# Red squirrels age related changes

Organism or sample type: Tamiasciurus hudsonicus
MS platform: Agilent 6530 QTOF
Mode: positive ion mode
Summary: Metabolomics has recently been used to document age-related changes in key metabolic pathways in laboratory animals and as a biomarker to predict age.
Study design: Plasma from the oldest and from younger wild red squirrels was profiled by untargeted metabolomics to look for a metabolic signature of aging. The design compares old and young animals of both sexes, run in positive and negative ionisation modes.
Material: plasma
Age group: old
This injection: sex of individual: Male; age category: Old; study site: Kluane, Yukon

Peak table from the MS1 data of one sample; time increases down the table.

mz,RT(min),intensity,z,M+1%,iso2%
492.316,16.19,2.8e3,-,-,-
301.217,16.20,1.8e4,1,22,-
513.271,16.20,1.2e4,1,40,21
274.185,16.20,1.0e4,-,-,-
551.220,16.20,9.4e3,1,33,-
495.260,16.20,7.7e3,1,42,-
567.192,16.20,4.9e3,1,31,-
604.338,16.20,4.2e3,1,27,81
351.216,16.20,3.2e3,-,-,-
477.249,16.21,1.7e4,1,28,-
269.227,16.21,1.2e4,1,25,-
481.279,16.21,7.5e3,1,30,-
433.259,16.21,7.5e3,1,33,-
289.217,16.21,6.6e3,-,-,-
287.237,16.21,6.5e3,1,25,-
459.240,16.21,6.3e3,1,38,-
445.259,16.21,6.1e3,1,44,18
605.995,16.21,4.1e3,3,82,-
451.197,16.22,3.7e3,1,26,-
357.216,16.22,3.7e3,-,-,-
503.262,16.22,3.2e3,1,36,-
604.672,16.23,4.0e3,-,-,-
235.166,16.24,3.4e3,-,-,-
182.985,16.26,1.0e4,-,-,-
348.275,16.28,7.4e3,1,28,-
97.969,16.28,6.6e3,-,-,-
369.226,16.28,4.9e3,1,28,-
425.217,16.29,3.2e3,1,24,-
143.961,16.30,6.3e3,-,-,-
620.670,16.31,2.8e3,-,-,-
250.178,16.32,1.2e4,-,-,-
372.275,16.32,2.9e3,-,-,-
619.013,16.33,3.0e3,3,87,-
215.164,16.33,4.8e3,1,19,-
183.080,16.36,3.9e3,-,-,-
142.966,16.37,5.5e3,-,-,-
421.272,16.37,3.1e3,1,37,-
235.166,16.38,3.0e3,-,-,-
143.963,16.39,6.3e3,-,-,-
777.693,16.39,5.8e3,1,19,-
264.158,16.40,3.3e3,-,-,-
713.299,16.40,3.2e3,-,-,-
242.175,16.41,3.1e3,-,-,-
264.157,16.42,3.1e3,-,-,-
149.004,16.42,2.8e3,-,-,-
299.198,16.43,4.4e3,1,28,-
533.239,16.43,3.5e3,1,32,-
475.235,16.43,2.8e3,1,48,-
139.966,16.46,3.2e3,-,-,-
517.243,16.50,5.0e3,1,36,-
211.131,16.54,3.0e3,-,-,-
171.138,16.56,3.0e3,-,-,-
277.181,16.57,1.3e4,1,21,-
299.166,16.57,7.6e3,1,17,-
193.121,16.57,3.1e3,-,-,-
355.181,16.57,3.1e3,-,-,-
225.196,16.58,1.1e4,1,19,-
293.176,16.60,5.3e3,1,21,-
143.960,16.63,6.7e3,-,-,-
168.983,16.63,3.4e3,-,-,-
235.168,16.63,3.1e3,-,-,-
451.197,16.63,3.9e3,1,29,-
387.183,16.64,1.7e4,1,29,-
404.209,16.64,9.4e3,1,30,-
330.264,16.64,4.5e3,1,27,-
267.162,16.67,3.2e3,-,-,-
110.009,16.68,4.6e3,-,-,-
267.109,16.68,2.8e3,2,34,-
535.252,16.69,1.2e4,1,30,14
289.183,16.69,2.8e3,-,-,-
283.202,16.70,6.8e3,1,24,-
459.240,16.70,5.9e3,1,35,-
339.156,16.70,2.8e3,-,-,-
301.205,16.71,1.2e4,1,17,-
318.227,16.71,4.7e3,-,-,-
265.182,16.71,4.4e3,1,23,-
253.144,16.73,6.1e3,-,-,-
213.148,16.73,5.0e3,1,18,-
271.089,16.75,4.9e3,-,-,-
337.234,16.75,3.1e3,-,-,-
389.229,16.76,4.3e3,1,28,-
240.069,16.76,2.8e3,-,-,-
401.248,16.77,1.7e4,1,22,12
223.139,16.77,7.2e3,-,-,-
209.120,16.77,3.0e3,-,-,-
303.161,16.79,3.7e3,1,18,-
321.241,16.79,3.1e3,1,30,-
295.190,16.81,6.0e3,1,19,12
255.169,16.81,4.0e3,-,-,-
167.013,16.84,6.4e3,1,9,-
342.264,16.84,5.4e3,-,-,-
239.164,16.88,5.3e3,1,23,-
257.175,16.89,7.2e3,-,-,-
221.153,16.89,3.3e3,1,18,-
235.133,16.89,7.7e3,1,18,-
281.173,16.89,5.3e3,1,17,-
357.205,16.90,3.9e3,1,24,-
477.250,16.91,8.5e3,1,30,-
517.242,16.91,3.9e3,1,34,-
317.211,16.92,5.8e3,-,-,-
